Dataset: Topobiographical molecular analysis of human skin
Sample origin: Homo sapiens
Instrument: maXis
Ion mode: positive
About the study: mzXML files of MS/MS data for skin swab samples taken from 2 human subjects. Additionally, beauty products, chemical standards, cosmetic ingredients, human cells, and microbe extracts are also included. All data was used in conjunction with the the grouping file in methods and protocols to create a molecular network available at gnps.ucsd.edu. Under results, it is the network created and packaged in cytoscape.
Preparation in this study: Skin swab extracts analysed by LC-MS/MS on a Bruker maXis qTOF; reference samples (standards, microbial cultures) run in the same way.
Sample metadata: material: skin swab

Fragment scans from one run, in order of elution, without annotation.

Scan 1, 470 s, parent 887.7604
| ProductMz | Relative intensity [%] |
| :-: | :-: |
| 405.319 | 13 |
| 347.275 | 20 |
| 290.247 | 14 |
| 289.232 | 40 |
| 233.178 | 16 |
| 231.196 | 72 |
| 173.154 | 100 |
| 159.137 | 15 |
| 117.088 | 14 |
| 115.112 | 28 |

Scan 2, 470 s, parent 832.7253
| ProductMz | Relative intensity [%] |
| :-: | :-: |
| 830.600 | 71 |
| 815.614 | 72 |
| 523.365 | 74 |
| 320.730 | 51 |
| 291.212 | 93 |
| 269.717 | 84 |
| 231.192 | 90 |
| 173.153 | 92 |
| 133.085 | 59 |
| 115.108 | 100 |

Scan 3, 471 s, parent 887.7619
| ProductMz | Relative intensity [%] |
| :-: | :-: |
| 347.277 | 11 |
| 289.236 | 18 |
| 233.175 | 12 |
| 232.198 | 12 |
| 231.196 | 73 |
| 175.133 | 8 |
| 174.159 | 15 |
| 173.154 | 100 |
| 117.091 | 12 |
| 115.112 | 39 |

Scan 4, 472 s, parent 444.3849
| ProductMz | Relative intensity [%] |
| :-: | :-: |
| 349.261 | 21 |
| 291.216 | 58 |
| 234.173 | 23 |
| 233.174 | 100 |
| 231.194 | 19 |
| 176.135 | 19 |
| 175.132 | 98 |
| 173.154 | 78 |
| 117.091 | 69 |
| 115.111 | 68 |

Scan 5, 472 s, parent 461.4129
| ProductMz | Relative intensity [%] |
| :-: | :-: |
| 455.830 | 56 |
| 455.328 | 100 |
| 453.847 | 21 |
| 452.850 | 61 |
| 272.196 | 29 |
| 231.193 | 24 |
| 214.155 | 47 |
| 173.153 | 67 |
| 117.091 | 24 |
| 115.111 | 42 |

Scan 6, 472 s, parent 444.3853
| ProductMz | Relative intensity [%] |
| :-: | :-: |
| 407.303 | 14 |
| 349.256 | 24 |
| 291.216 | 51 |
| 233.173 | 100 |
| 231.197 | 18 |
| 203.162 | 19 |
| 175.132 | 64 |
| 173.153 | 71 |
| 117.092 | 66 |
| 115.111 | 73 |

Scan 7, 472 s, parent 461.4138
| ProductMz | Relative intensity [%] |
| :-: | :-: |
| 455.826 | 54 |
| 455.328 | 100 |
| 453.351 | 49 |
| 452.849 | 85 |
| 301.218 | 27 |
| 243.176 | 43 |
| 231.197 | 21 |
| 214.156 | 36 |
| 173.153 | 62 |
| 115.111 | 42 |

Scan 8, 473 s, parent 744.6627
| ProductMz | Relative intensity [%] |
| :-: | :-: |
| 728.561 | 51 |
| 727.558 | 100 |
| 337.104 | 35 |
| 313.306 | 27 |
| 309.197 | 27 |
| 291.217 | 27 |
| 233.172 | 37 |
| 214.156 | 38 |
| 173.151 | 45 |
| 117.091 | 31 |

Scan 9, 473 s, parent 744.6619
| ProductMz | Relative intensity [%] |
| :-: | :-: |
| 728.554 | 38 |
| 727.560 | 100 |
| 357.340 | 47 |
| 269.717 | 52 |
| 234.179 | 54 |
| 211.090 | 37 |
| 175.153 | 38 |
| 173.153 | 76 |
| 134.119 | 39 |
| 115.111 | 68 |

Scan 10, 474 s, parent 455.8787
| ProductMz | Relative intensity [%] |
| :-: | :-: |
| 272.197 | 18 |
| 243.175 | 47 |
| 231.195 | 44 |
| 214.156 | 67 |
| 185.136 | 20 |
| 175.134 | 25 |
| 174.158 | 16 |
| 173.153 | 100 |
| 117.091 | 26 |
| 115.111 | 37 |

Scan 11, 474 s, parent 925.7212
| ProductMz | Relative intensity [%] |
| :-: | :-: |
| 923.017 | 29 |
| 922.009 | 100 |
| 790.984 | 9 |
| 789.985 | 13 |
| 677.980 | 19 |
| 567.956 | 9 |
| 565.969 | 13 |
| 453.951 | 12 |
| 433.938 | 10 |
| 431.947 | 9 |

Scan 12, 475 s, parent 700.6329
| ProductMz | Relative intensity [%] |
| :-: | :-: |
| 684.532 | 59 |
| 683.528 | 100 |
| 459.282 | 12 |
| 357.335 | 16 |
| 353.205 | 15 |
| 221.136 | 17 |
| 184.074 | 16 |
| 177.113 | 24 |
| 163.076 | 14 |
| 133.086 | 27 |

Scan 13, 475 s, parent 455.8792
| ProductMz | Relative intensity [%] |
| :-: | :-: |
| 289.240 | 24 |
| 243.176 | 52 |
| 233.175 | 24 |
| 231.195 | 45 |
| 214.154 | 51 |
| 185.134 | 39 |
| 175.132 | 26 |
| 173.152 | 100 |
| 117.091 | 38 |
| 115.112 | 46 |

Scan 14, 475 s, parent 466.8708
| ProductMz | Relative intensity [%] |
| :-: | :-: |
| 464.343 | 76 |
| 463.835 | 53 |
| 455.827 | 100 |
| 455.325 | 100 |
| 301.218 | 58 |
| 272.194 | 40 |
| 214.156 | 85 |
| 185.132 | 55 |
| 173.153 | 99 |
| 115.111 | 49 |

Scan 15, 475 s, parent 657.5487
| ProductMz | Relative intensity [%] |
| :-: | :-: |
| 641.513 | 41 |
| 640.514 | 86 |
| 639.502 | 100 |
| 415.269 | 29 |
| 313.301 | 29 |
| 262.205 | 26 |
| 221.139 | 30 |
| 203.167 | 25 |
| 175.131 | 54 |
| 133.083 | 41 |

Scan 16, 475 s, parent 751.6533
| ProductMz | Relative intensity [%] |
| :-: | :-: |
| 749.507 | 88 |
| 743.549 | 100 |
| 233.178 | 78 |
| 231.188 | 95 |
| 209.113 | 52 |
| 175.133 | 53 |
| 173.155 | 95 |
| 157.121 | 47 |
| 117.092 | 77 |
| 115.110 | 77 |

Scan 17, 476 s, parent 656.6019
| ProductMz | Relative intensity [%] |
| :-: | :-: |
| 641.503 | 19 |
| 640.504 | 41 |
| 639.502 | 100 |
| 415.254 | 25 |
| 357.335 | 24 |
| 313.311 | 21 |
| 265.163 | 17 |
| 221.136 | 28 |
| 177.112 | 22 |
| 133.086 | 16 |

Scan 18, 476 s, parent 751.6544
| ProductMz | Relative intensity [%] |
| :-: | :-: |
| 749.459 | 30 |
| 744.058 | 36 |
| 338.113 | 44 |
| 337.099 | 28 |
| 233.170 | 40 |
| 231.199 | 32 |
| 174.152 | 32 |
| 173.153 | 100 |
| 117.091 | 36 |
| 115.110 | 64 |

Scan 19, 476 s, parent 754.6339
| ProductMz | Relative intensity [%] |
| :-: | :-: |
| 753.077 | 21 |
| 752.578 | 47 |
| 752.076 | 95 |
| 751.575 | 100 |
| 743.051 | 10 |
| 231.198 | 16 |
| 174.153 | 10 |
| 173.154 | 21 |
| 117.092 | 13 |
| 115.112 | 15 |

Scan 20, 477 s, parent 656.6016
| ProductMz | Relative intensity [%] |
| :-: | :-: |
| 641.504 | 11 |
| 640.508 | 51 |
| 639.505 | 100 |
| 415.250 | 25 |
| 314.316 | 11 |
| 313.307 | 27 |
| 221.136 | 14 |
| 177.112 | 20 |
| 133.089 | 28 |
| 117.089 | 17 |

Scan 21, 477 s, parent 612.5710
| ProductMz | Relative intensity [%] |
| :-: | :-: |
| 597.485 | 10 |
| 596.482 | 49 |
| 595.478 | 100 |
| 372.229 | 11 |
| 371.227 | 13 |
| 313.308 | 21 |
| 269.279 | 13 |
| 221.139 | 12 |
| 177.112 | 15 |
| 133.086 | 15 |

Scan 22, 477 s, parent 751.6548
| ProductMz | Relative intensity [%] |
| :-: | :-: |
| 749.649 | 32 |
| 743.557 | 29 |
| 743.070 | 48 |
| 545.370 | 31 |
| 338.118 | 44 |
| 337.110 | 46 |
| 175.135 | 39 |
| 173.152 | 100 |
| 117.091 | 47 |
| 115.111 | 34 |

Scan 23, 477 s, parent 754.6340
| ProductMz | Relative intensity [%] |
| :-: | :-: |
| 753.073 | 23 |
| 752.578 | 42 |
| 752.077 | 100 |
| 751.576 | 83 |
| 743.062 | 8 |
| 337.110 | 7 |
| 298.747 | 8 |
| 233.175 | 8 |
| 173.154 | 23 |
| 115.113 | 9 |

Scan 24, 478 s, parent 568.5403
| ProductMz | Relative intensity [%] |
| :-: | :-: |
| 552.455 | 55 |
| 551.451 | 100 |
| 328.206 | 9 |
| 327.204 | 16 |
| 314.315 | 10 |
| 313.310 | 16 |
| 221.135 | 9 |
| 177.113 | 11 |
| 133.086 | 18 |
| 97.099 | 7 |

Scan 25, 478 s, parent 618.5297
| ProductMz | Relative intensity [%] |
| :-: | :-: |
| 615.867 | 93 |
| 615.385 | 86 |
| 598.474 | 90 |
| 593.079 | 100 |
| 427.357 | 97 |
| 369.188 | 79 |
| 297.132 | 86 |
| 295.685 | 79 |
| 287.961 | 90 |
| 277.167 | 90 |

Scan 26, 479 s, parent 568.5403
| ProductMz | Relative intensity [%] |
| :-: | :-: |
| 553.456 | 12 |
| 552.455 | 40 |
| 551.451 | 100 |
| 357.335 | 9 |
| 327.201 | 22 |
| 313.308 | 11 |
| 225.255 | 5 |
| 221.138 | 6 |
| 177.112 | 13 |
| 133.086 | 20 |

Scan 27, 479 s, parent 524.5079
| ProductMz | Relative intensity [%] |
| :-: | :-: |
| 508.428 | 45 |
| 507.425 | 100 |
| 357.336 | 8 |
| 313.306 | 11 |
| 283.174 | 24 |
| 265.168 | 6 |
| 221.137 | 15 |
| 177.112 | 8 |
| 133.085 | 9 |
| 117.090 | 11 |

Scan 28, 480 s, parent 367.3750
| ProductMz | Relative intensity [%] |
| :-: | :-: |
| 365.137 | 100 |

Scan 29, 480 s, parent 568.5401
| ProductMz | Relative intensity [%] |
| :-: | :-: |
| 553.452 | 11 |
| 552.456 | 29 |
| 551.453 | 100 |
| 357.334 | 13 |
| 327.200 | 22 |
| 265.167 | 9 |
| 185.136 | 8 |
| 177.114 | 20 |
| 175.094 | 8 |
| 133.086 | 25 |

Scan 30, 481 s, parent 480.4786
| ProductMz | Relative intensity [%] |
| :-: | :-: |
| 465.403 | 9 |
| 464.402 | 31 |
| 463.400 | 100 |
| 357.333 | 5 |
| 313.310 | 8 |
| 240.152 | 6 |
| 239.149 | 33 |
| 133.085 | 17 |

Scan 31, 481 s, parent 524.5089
| ProductMz | Relative intensity [%] |
| :-: | :-: |
| 509.436 | 8 |
| 508.431 | 31 |
| 507.425 | 100 |
| 357.333 | 8 |
| 337.103 | 6 |
| 313.308 | 8 |
| 284.176 | 6 |
| 283.175 | 20 |
| 177.113 | 9 |
| 133.084 | 13 |

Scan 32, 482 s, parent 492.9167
| ProductMz | Relative intensity [%] |
| :-: | :-: |
| 490.380 | 42 |
| 484.849 | 100 |
| 484.348 | 98 |
| 482.872 | 31 |
| 482.369 | 39 |
| 481.875 | 56 |
| 269.720 | 30 |
| 243.180 | 33 |
| 231.195 | 30 |
| 173.153 | 52 |

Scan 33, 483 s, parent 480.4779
| ProductMz | Relative intensity [%] |
| :-: | :-: |
| 465.401 | 8 |
| 464.405 | 34 |
| 463.400 | 100 |
| 239.149 | 25 |
| 233.175 | 9 |
| 231.194 | 11 |
| 175.133 | 12 |
| 173.152 | 15 |
| 133.086 | 23 |
| 115.112 | 12 |

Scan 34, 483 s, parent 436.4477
| ProductMz | Relative intensity [%] |
| :-: | :-: |
| 420.377 | 22 |
| 419.373 | 100 |
| 313.307 | 7 |
| 195.122 | 42 |
| 177.111 | 8 |
| 133.086 | 13 |

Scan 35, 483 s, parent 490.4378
| ProductMz | Relative intensity [%] |
| :-: | :-: |
| 484.850 | 31 |
| 484.349 | 55 |
| 482.874 | 21 |
| 482.375 | 58 |
| 481.873 | 100 |
| 272.198 | 16 |
| 231.196 | 23 |
| 214.155 | 21 |
| 173.153 | 40 |
| 115.111 | 25 |

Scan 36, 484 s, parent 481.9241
| ProductMz | Relative intensity [%] |
| :-: | :-: |
| 347.281 | 20 |
| 269.718 | 40 |
| 243.177 | 28 |
| 233.174 | 36 |
| 231.195 | 44 |
| 214.154 | 27 |
| 175.132 | 26 |
| 173.154 | 100 |
| 117.091 | 26 |
| 115.112 | 39 |

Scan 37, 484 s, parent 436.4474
| ProductMz | Relative intensity [%] |
| :-: | :-: |
| 421.387 | 11 |
| 420.377 | 19 |
| 419.373 | 100 |
| 314.312 | 8 |
| 313.308 | 9 |
| 237.195 | 8 |
| 196.121 | 12 |
| 195.122 | 39 |
| 177.113 | 19 |
| 133.086 | 10 |

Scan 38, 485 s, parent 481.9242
| ProductMz | Relative intensity [%] |
| :-: | :-: |
| 405.322 | 19 |
| 272.196 | 21 |
| 269.720 | 44 |
| 243.175 | 20 |
| 233.174 | 25 |
| 231.196 | 50 |
| 214.156 | 24 |
| 173.154 | 100 |
| 117.090 | 27 |
| 115.112 | 47 |

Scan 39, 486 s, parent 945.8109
| ProductMz | Relative intensity [%] |
| :-: | :-: |
| 347.280 | 11 |
| 289.237 | 21 |
| 233.175 | 9 |
| 232.199 | 8 |
| 231.196 | 53 |
| 175.134 | 8 |
| 174.157 | 10 |
| 173.154 | 100 |
| 117.091 | 12 |
| 115.112 | 25 |

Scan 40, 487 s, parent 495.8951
| ProductMz | Relative intensity [%] |
| :-: | :-: |
| 493.866 | 58 |
| 493.363 | 94 |
| 492.862 | 100 |
| 485.352 | 47 |
| 484.850 | 77 |
| 484.349 | 79 |
| 272.196 | 43 |
| 243.175 | 42 |
| 214.154 | 56 |
| 173.154 | 59 |

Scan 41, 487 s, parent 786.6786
| ProductMz | Relative intensity [%] |
| :-: | :-: |
| 769.573 | 16 |
| 723.401 | 10 |
| 586.989 | 7 |
| 366.139 | 12 |
| 345.144 | 7 |
| 339.205 | 7 |
| 312.297 | 42 |
| 311.294 | 100 |
| 283.274 | 8 |
| 184.073 | 12 |

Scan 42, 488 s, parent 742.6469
| ProductMz | Relative intensity [%] |
| :-: | :-: |
| 725.540 | 12 |
| 312.298 | 26 |
| 311.293 | 100 |
| 289.237 | 8 |
| 233.175 | 13 |
| 231.194 | 13 |
| 214.153 | 9 |
| 175.133 | 7 |
| 173.153 | 21 |
| 115.110 | 12 |

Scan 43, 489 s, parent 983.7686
| ProductMz | Relative intensity [%] |
| :-: | :-: |
| 980.681 | 100 |
| 780.558 | 89 |
| 609.846 | 81 |
| 561.218 | 85 |
| 396.298 | 78 |
| 360.114 | 74 |
| 338.227 | 78 |
| 174.162 | 74 |
| 173.145 | 78 |
| 163.075 | 89 |

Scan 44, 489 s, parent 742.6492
| ProductMz | Relative intensity [%] |
| :-: | :-: |
| 359.262 | 13 |
| 327.760 | 14 |
| 312.295 | 23 |
| 311.293 | 100 |
| 298.736 | 26 |
| 270.219 | 19 |
| 241.200 | 14 |
| 233.172 | 16 |
| 231.197 | 29 |
| 173.154 | 49 |

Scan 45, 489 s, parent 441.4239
| ProductMz | Relative intensity [%] |
| :-: | :-: |
| 175.153 | 47 |
| 173.135 | 45 |
| 147.119 | 47 |
| 135.120 | 45 |
| 135.090 | 47 |
| 134.854 | 55 |
| 131.083 | 51 |
| 131.049 | 45 |
| 111.118 | 45 |
| 107.086 | 100 |

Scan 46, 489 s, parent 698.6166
| ProductMz | Relative intensity [%] |
| :-: | :-: |
| 682.518 | 5 |
| 681.515 | 20 |
| 312.299 | 21 |
| 311.294 | 100 |
| 233.174 | 5 |
| 133.088 | 5 |

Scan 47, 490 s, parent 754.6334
| ProductMz | Relative intensity [%] |
| :-: | :-: |
| 753.074 | 20 |
| 752.576 | 43 |
| 752.075 | 100 |
| 751.573 | 70 |
| 743.552 | 5 |
| 743.060 | 4 |
| 173.153 | 12 |
| 117.091 | 9 |
| 115.112 | 11 |

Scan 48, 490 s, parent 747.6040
| ProductMz | Relative intensity [%] |
| :-: | :-: |
| 743.053 | 33 |
| 298.738 | 64 |
| 289.244 | 34 |
| 269.720 | 49 |
| 243.174 | 44 |
| 233.175 | 53 |
| 231.195 | 56 |
| 214.153 | 50 |
| 173.153 | 100 |
| 117.091 | 40 |

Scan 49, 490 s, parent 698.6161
| ProductMz | Relative intensity [%] |
| :-: | :-: |
| 682.515 | 8 |
| 681.518 | 17 |
| 312.297 | 16 |
| 311.294 | 100 |
| 309.191 | 4 |
| 221.140 | 5 |

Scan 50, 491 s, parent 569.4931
| ProductMz | Relative intensity [%] |
| :-: | :-: |
| 566.880 | 23 |
| 563.883 | 32 |
| 562.430 | 26 |
| 561.913 | 51 |
| 561.414 | 47 |
| 560.914 | 100 |
| 290.722 | 40 |
| 285.205 | 22 |
| 157.122 | 70 |
| 99.081 | 28 |

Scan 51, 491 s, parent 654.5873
| ProductMz | Relative intensity [%] |
| :-: | :-: |
| 638.493 | 13 |
| 637.489 | 22 |
| 338.109 | 13 |
| 337.106 | 17 |
| 312.296 | 32 |
| 311.295 | 100 |

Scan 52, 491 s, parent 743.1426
| ProductMz | Relative intensity [%] |
| :-: | :-: |
| 327.762 | 50 |
| 311.287 | 36 |
| 298.738 | 38 |
| 289.238 | 56 |
| 270.219 | 47 |
| 269.721 | 47 |
| 233.175 | 43 |
| 231.196 | 70 |
| 173.154 | 100 |
| 117.090 | 73 |

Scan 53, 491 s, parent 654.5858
| ProductMz | Relative intensity [%] |
| :-: | :-: |
| 638.490 | 9 |
| 637.488 | 22 |
| 338.105 | 6 |
| 337.104 | 17 |
| 312.297 | 19 |
| 311.294 | 100 |

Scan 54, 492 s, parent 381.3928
| ProductMz | Relative intensity [%] |
| :-: | :-: |
| 235.242 | 64 |
| 213.165 | 60 |
| 173.127 | 100 |
| 159.114 | 85 |
| 157.100 | 71 |
| 145.100 | 75 |
| 143.082 | 64 |
| 133.100 | 78 |
| 131.085 | 78 |
| 119.088 | 78 |

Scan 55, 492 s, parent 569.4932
| ProductMz | Relative intensity [%] |
| :-: | :-: |
| 563.890 | 54 |
| 563.394 | 41 |
| 561.923 | 74 |
| 561.419 | 100 |
| 561.070 | 34 |
| 560.917 | 99 |
| 290.729 | 31 |
| 233.188 | 25 |
| 157.123 | 38 |
| 115.076 | 24 |

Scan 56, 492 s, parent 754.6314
| ProductMz | Relative intensity [%] |
| :-: | :-: |
| 753.079 | 17 |
| 752.577 | 72 |
| 752.076 | 93 |
| 751.572 | 100 |
| 743.561 | 8 |
| 743.050 | 6 |
| 233.177 | 8 |
| 173.153 | 17 |
| 117.091 | 10 |
| 115.112 | 10 |

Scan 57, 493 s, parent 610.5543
| ProductMz | Relative intensity [%] |
| :-: | :-: |
| 594.470 | 10 |
| 593.464 | 29 |
| 443.374 | 4 |
| 312.299 | 21 |
| 311.294 | 100 |

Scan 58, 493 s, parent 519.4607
| ProductMz | Relative intensity [%] |
| :-: | :-: |
| 513.877 | 23 |
| 513.367 | 37 |
| 511.901 | 47 |
| 511.392 | 85 |
| 510.891 | 100 |
| 269.719 | 41 |
| 232.192 | 26 |
| 231.189 | 22 |
| 173.153 | 38 |
| 115.113 | 28 |

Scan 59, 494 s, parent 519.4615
| ProductMz | Relative intensity [%] |
| :-: | :-: |
| 513.871 | 19 |
| 513.368 | 33 |
| 511.899 | 14 |
| 511.393 | 74 |
| 510.893 | 100 |
| 269.718 | 14 |
| 233.174 | 13 |
| 173.153 | 30 |
| 117.090 | 17 |
| 115.111 | 14 |

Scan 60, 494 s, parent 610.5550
| ProductMz | Relative intensity [%] |
| :-: | :-: |
| 594.458 | 17 |
| 593.467 | 14 |
| 531.356 | 6 |
| 450.805 | 6 |
| 313.300 | 6 |
| 312.297 | 35 |
| 311.294 | 100 |
| 233.028 | 6 |
| 177.111 | 8 |
| 149.131 | 6 |

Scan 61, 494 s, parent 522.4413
| ProductMz | Relative intensity [%] |
| :-: | :-: |
| 519.908 | 60 |
| 519.401 | 100 |
| 513.873 | 75 |
| 513.368 | 74 |
| 511.890 | 50 |
| 511.391 | 87 |
| 510.891 | 95 |
| 311.293 | 81 |
| 214.155 | 45 |
| 173.154 | 61 |

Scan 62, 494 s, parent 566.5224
| ProductMz | Relative intensity [%] |
| :-: | :-: |
| 550.439 | 17 |
| 549.434 | 25 |
| 312.298 | 24 |
| 311.295 | 100 |

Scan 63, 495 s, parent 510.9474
| ProductMz | Relative intensity [%] |
| :-: | :-: |
| 298.738 | 34 |
| 289.237 | 44 |
| 272.194 | 40 |
| 270.222 | 42 |
| 269.718 | 70 |
| 233.172 | 61 |
| 231.196 | 53 |
| 214.155 | 43 |
| 173.154 | 100 |
| 115.111 | 90 |

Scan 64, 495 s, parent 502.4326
| ProductMz | Relative intensity [%] |
| :-: | :-: |
| 349.259 | 25 |
| 291.217 | 47 |
| 233.173 | 59 |
| 231.194 | 27 |
| 175.133 | 66 |
| 174.160 | 18 |
| 173.152 | 100 |
| 117.091 | 96 |
| 116.115 | 17 |
| 115.111 | 28 |

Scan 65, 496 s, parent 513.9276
| ProductMz | Relative intensity [%] |
| :-: | :-: |
| 511.393 | 44 |
| 510.891 | 47 |
| 272.197 | 34 |
| 243.176 | 32 |
| 233.174 | 31 |
| 231.194 | 43 |
| 214.155 | 47 |
| 173.153 | 100 |
| 117.091 | 45 |
| 115.112 | 58 |

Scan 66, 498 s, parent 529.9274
| ProductMz | Relative intensity [%] |
| :-: | :-: |
| 524.907 | 29 |
| 522.368 | 29 |
| 521.860 | 44 |
| 521.357 | 100 |
| 423.190 | 19 |
| 249.062 | 18 |
| 231.198 | 30 |
| 209.033 | 20 |
| 173.154 | 28 |
| 115.113 | 21 |

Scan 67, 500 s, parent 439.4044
| ProductMz | Relative intensity [%] |
| :-: | :-: |
| 337.109 | 84 |
| 282.956 | 77 |
| 259.239 | 90 |
| 247.198 | 77 |
| 205.116 | 87 |
| 203.144 | 97 |
| 195.121 | 90 |
| 185.127 | 100 |
| 121.101 | 90 |
| 91.055 | 84 |

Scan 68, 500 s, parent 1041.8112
| ProductMz | Relative intensity [%] |
| :-: | :-: |
| 1038.471 | 79 |
| 1037.758 | 83 |
| 1026.117 | 87 |
| 896.565 | 79 |
| 706.020 | 83 |
| 524.868 | 100 |
| 524.358 | 83 |
| 447.342 | 96 |
| 150.099 | 100 |
| 121.103 | 83 |

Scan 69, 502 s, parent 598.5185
| ProductMz | Relative intensity [%] |
| :-: | :-: |
| 596.517 | 33 |
| 596.466 | 27 |
| 595.409 | 29 |
| 591.434 | 36 |
| 590.946 | 50 |
| 590.437 | 74 |
| 589.939 | 100 |
| 375.033 | 26 |
| 233.173 | 33 |
| 157.121 | 69 |

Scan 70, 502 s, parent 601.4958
| ProductMz | Relative intensity [%] |
| :-: | :-: |
| 599.963 | 20 |
| 599.446 | 57 |
| 598.957 | 75 |
| 598.452 | 100 |
| 590.447 | 66 |
| 589.937 | 33 |
| 365.138 | 33 |
| 262.198 | 20 |
| 157.120 | 23 |
| 117.091 | 19 |

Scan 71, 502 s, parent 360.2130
| ProductMz | Relative intensity [%] |
| :-: | :-: |
| 291.209 | 4 |
| 279.073 | 4 |
| 176.981 | 4 |
| 165.077 | 6 |
| 164.079 | 14 |
| 163.075 | 100 |
| 109.103 | 4 |
| 106.038 | 6 |
| 105.033 | 32 |

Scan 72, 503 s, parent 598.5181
| ProductMz | Relative intensity [%] |
| :-: | :-: |
| 592.917 | 20 |
| 592.413 | 18 |
| 591.446 | 12 |
| 590.943 | 29 |
| 590.442 | 58 |
| 589.937 | 100 |
| 233.174 | 12 |
| 215.166 | 20 |
| 175.133 | 12 |
| 157.123 | 24 |

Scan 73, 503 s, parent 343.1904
| ProductMz | Relative intensity [%] |
| :-: | :-: |
| 341.260 | 7 |
| 307.178 | 7 |
| 305.209 | 8 |
| 174.149 | 7 |
| 164.079 | 14 |
| 163.076 | 100 |
| 125.100 | 8 |
| 107.039 | 8 |
| 105.034 | 40 |
| 76.043 | 7 |

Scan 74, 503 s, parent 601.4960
| ProductMz | Relative intensity [%] |
| :-: | :-: |
| 599.953 | 21 |
| 599.450 | 84 |
| 598.951 | 100 |
| 598.452 | 98 |
| 592.408 | 23 |
| 590.943 | 21 |
| 590.443 | 23 |
| 365.133 | 29 |
| 261.707 | 16 |
| 157.122 | 18 |

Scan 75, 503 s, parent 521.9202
| ProductMz | Relative intensity [%] |
| :-: | :-: |
| 519.908 | 47 |
| 519.407 | 42 |
| 513.871 | 45 |
| 513.368 | 100 |
| 511.892 | 38 |
| 511.393 | 58 |
| 510.891 | 88 |
| 231.196 | 36 |
| 173.153 | 61 |
| 115.111 | 35 |

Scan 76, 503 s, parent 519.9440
| ProductMz | Relative intensity [%] |
| :-: | :-: |
| 289.236 | 37 |
| 243.175 | 28 |
| 233.175 | 47 |
| 231.195 | 61 |
| 214.154 | 58 |
| 185.133 | 45 |
| 175.133 | 36 |
| 173.154 | 100 |
| 117.090 | 40 |
| 115.111 | 84 |

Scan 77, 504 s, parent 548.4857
| ProductMz | Relative intensity [%] |
| :-: | :-: |
| 543.389 | 23 |
| 542.890 | 22 |
| 542.388 | 31 |
| 540.919 | 26 |
| 540.410 | 43 |
| 539.911 | 100 |
| 510.883 | 24 |
| 301.221 | 30 |
| 231.197 | 22 |
| 173.152 | 31 |

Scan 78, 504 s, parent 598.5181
| ProductMz | Relative intensity [%] |
| :-: | :-: |
| 590.959 | 26 |
| 590.925 | 31 |
| 590.434 | 100 |
| 589.941 | 76 |
| 365.133 | 39 |
| 331.244 | 39 |
| 291.223 | 29 |
| 157.122 | 46 |
| 115.074 | 30 |
| 97.064 | 24 |

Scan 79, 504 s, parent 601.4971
| ProductMz | Relative intensity [%] |
| :-: | :-: |
| 599.456 | 66 |
| 598.957 | 100 |
| 598.451 | 98 |
| 592.421 | 41 |
| 589.935 | 29 |
| 365.137 | 45 |
| 291.227 | 24 |
| 215.163 | 24 |
| 157.124 | 23 |
| 117.090 | 31 |

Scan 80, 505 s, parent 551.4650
| ProductMz | Relative intensity [%] |
| :-: | :-: |
| 549.429 | 91 |
| 548.928 | 81 |
| 548.427 | 79 |
| 542.896 | 50 |
| 542.386 | 69 |
| 540.912 | 47 |
| 540.415 | 76 |
| 539.910 | 100 |
| 298.739 | 55 |
| 173.153 | 78 |

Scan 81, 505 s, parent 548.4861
| ProductMz | Relative intensity [%] |
| :-: | :-: |
| 542.888 | 14 |
| 542.391 | 25 |
| 540.918 | 37 |
| 540.414 | 47 |
| 539.913 | 100 |
| 298.740 | 12 |
| 269.716 | 16 |
| 231.195 | 17 |
| 173.153 | 26 |
| 115.111 | 17 |

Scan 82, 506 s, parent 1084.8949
| ProductMz | Relative intensity [%] |
| :-: | :-: |
| 1082.840 | 45 |
| 1081.821 | 56 |
| 1080.826 | 100 |
| 1079.804 | 27 |
| 760.454 | 22 |
| 455.189 | 24 |
| 368.825 | 24 |
| 289.241 | 22 |
| 184.076 | 21 |
| 174.154 | 21 |

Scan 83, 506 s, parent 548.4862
| ProductMz | Relative intensity [%] |
| :-: | :-: |
| 542.893 | 22 |
| 542.389 | 29 |
| 540.916 | 12 |
| 540.414 | 47 |
| 539.913 | 100 |
| 269.719 | 16 |
| 233.175 | 15 |
| 231.195 | 16 |
| 173.153 | 31 |
| 115.112 | 16 |

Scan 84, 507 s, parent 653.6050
| ProductMz | Relative intensity [%] |
| :-: | :-: |
| 635.533 | 7 |
| 632.633 | 8 |
| 618.517 | 9 |
| 617.509 | 13 |
| 599.503 | 12 |
| 339.291 | 11 |
| 338.107 | 28 |
| 337.270 | 17 |
| 337.104 | 100 |
| 336.223 | 10 |

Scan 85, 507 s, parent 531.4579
| ProductMz | Relative intensity [%] |
| :-: | :-: |
| 407.302 | 20 |
| 349.259 | 15 |
| 291.215 | 44 |
| 233.175 | 72 |
| 232.189 | 17 |
| 231.194 | 20 |
| 175.132 | 87 |
| 173.153 | 100 |
| 117.091 | 75 |
| 115.110 | 40 |

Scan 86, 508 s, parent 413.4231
| ProductMz | Relative intensity [%] |
| :-: | :-: |
| 411.360 | 47 |
| 396.370 | 54 |
| 395.366 | 100 |
| 301.144 | 18 |
| 177.123 | 23 |
| 161.132 | 20 |
| 160.121 | 17 |
| 159.116 | 27 |
| 130.076 | 20 |
| 97.063 | 17 |

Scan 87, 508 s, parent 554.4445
| ProductMz | Relative intensity [%] |
| :-: | :-: |
| 552.409 | 16 |
| 551.907 | 69 |
| 551.406 | 100 |
| 550.902 | 54 |
| 543.396 | 22 |
| 542.894 | 24 |
| 542.388 | 17 |
| 272.197 | 8 |
| 173.153 | 17 |
| 115.113 | 7 |

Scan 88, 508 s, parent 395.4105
| ProductMz | Relative intensity [%] |
| :-: | :-: |
| 275.275 | 43 |
| 255.210 | 51 |
| 247.245 | 35 |
| 213.164 | 36 |
| 173.131 | 63 |
| 159.117 | 100 |
| 147.115 | 44 |
| 145.102 | 97 |
| 133.100 | 79 |
| 131.083 | 55 |

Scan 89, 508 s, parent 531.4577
| ProductMz | Relative intensity [%] |
| :-: | :-: |
| 407.297 | 19 |
| 349.258 | 23 |
| 291.216 | 53 |
| 233.174 | 63 |
| 231.196 | 31 |
| 175.133 | 52 |
| 174.156 | 14 |
| 173.153 | 100 |
| 117.091 | 65 |
| 115.111 | 57 |

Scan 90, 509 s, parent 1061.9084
| ProductMz | Relative intensity [%] |
| :-: | :-: |
| 349.256 | 10 |
| 348.284 | 11 |
| 347.281 | 26 |
| 291.215 | 11 |
| 289.237 | 27 |
| 231.195 | 82 |
| 175.131 | 10 |
| 174.157 | 13 |
| 173.153 | 100 |
| 115.112 | 25 |

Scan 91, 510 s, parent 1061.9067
| ProductMz | Relative intensity [%] |
| :-: | :-: |
| 463.368 | 9 |
| 347.281 | 32 |
| 290.241 | 10 |
| 289.237 | 38 |
| 233.173 | 16 |
| 232.198 | 15 |
| 231.196 | 95 |
| 174.157 | 16 |
| 173.154 | 100 |
| 115.111 | 27 |

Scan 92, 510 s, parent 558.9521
| ProductMz | Relative intensity [%] |
| :-: | :-: |
| 555.385 | 30 |
| 554.426 | 23 |
| 553.927 | 30 |
| 551.879 | 27 |
| 551.378 | 42 |
| 550.884 | 58 |
| 550.380 | 100 |
| 338.224 | 25 |
| 309.204 | 26 |
| 173.154 | 44 |

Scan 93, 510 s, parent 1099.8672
| ProductMz | Relative intensity [%] |
| :-: | :-: |
| 1083.149 | 91 |
| 1061.288 | 86 |
| 719.491 | 91 |
| 554.874 | 100 |
| 553.381 | 91 |
| 455.860 | 91 |
| 379.160 | 91 |
| 366.139 | 86 |
| 290.098 | 100 |
| 267.150 | 91 |

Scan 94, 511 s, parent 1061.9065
| ProductMz | Relative intensity [%] |
| :-: | :-: |
| 347.278 | 23 |
| 307.248 | 10 |
| 289.237 | 38 |
| 232.201 | 10 |
| 231.195 | 82 |
| 175.132 | 13 |
| 174.157 | 18 |
| 173.154 | 100 |
| 117.090 | 16 |
| 115.111 | 28 |

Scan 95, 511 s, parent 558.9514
| ProductMz | Relative intensity [%] |
| :-: | :-: |
| 555.391 | 29 |
| 553.930 | 18 |
| 551.379 | 20 |
| 550.876 | 53 |
| 550.380 | 100 |
| 280.185 | 18 |
| 251.159 | 22 |
| 231.199 | 24 |
| 173.154 | 50 |
| 115.112 | 25 |

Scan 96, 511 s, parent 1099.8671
| ProductMz | Relative intensity [%] |
| :-: | :-: |
| 993.423 | 68 |
| 945.842 | 68 |
| 711.752 | 100 |
| 621.722 | 77 |
| 553.382 | 77 |
| 421.136 | 65 |
| 289.109 | 65 |
| 187.052 | 77 |
| 183.101 | 74 |
| 173.153 | 65 |

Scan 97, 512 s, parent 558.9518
| ProductMz | Relative intensity [%] |
| :-: | :-: |
| 557.440 | 32 |
| 555.383 | 22 |
| 554.430 | 22 |
| 553.929 | 21 |
| 551.385 | 39 |
| 550.876 | 39 |
| 550.375 | 100 |
| 173.154 | 25 |
| 117.091 | 23 |
| 115.113 | 19 |

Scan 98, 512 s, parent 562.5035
| ProductMz | Relative intensity [%] |
| :-: | :-: |
| 560.858 | 59 |
| 560.393 | 40 |
| 560.354 | 76 |
| 559.888 | 80 |
| 559.393 | 100 |
| 558.888 | 62 |
| 554.426 | 71 |
| 553.930 | 86 |
| 551.372 | 37 |
| 173.153 | 41 |

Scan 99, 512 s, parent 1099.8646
| ProductMz | Relative intensity [%] |
| :-: | :-: |
| 1097.748 | 58 |
| 1083.783 | 71 |
| 959.539 | 79 |
| 553.886 | 71 |
| 552.347 | 83 |
| 307.189 | 92 |
| 151.111 | 100 |

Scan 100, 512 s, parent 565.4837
| ProductMz | Relative intensity [%] |
| :-: | :-: |
| 563.443 | 44 |
| 562.942 | 93 |
| 562.442 | 100 |
| 562.371 | 43 |
| 554.426 | 18 |
| 553.925 | 26 |
| 540.415 | 27 |
| 539.913 | 20 |
| 173.155 | 24 |
| 115.110 | 26 |
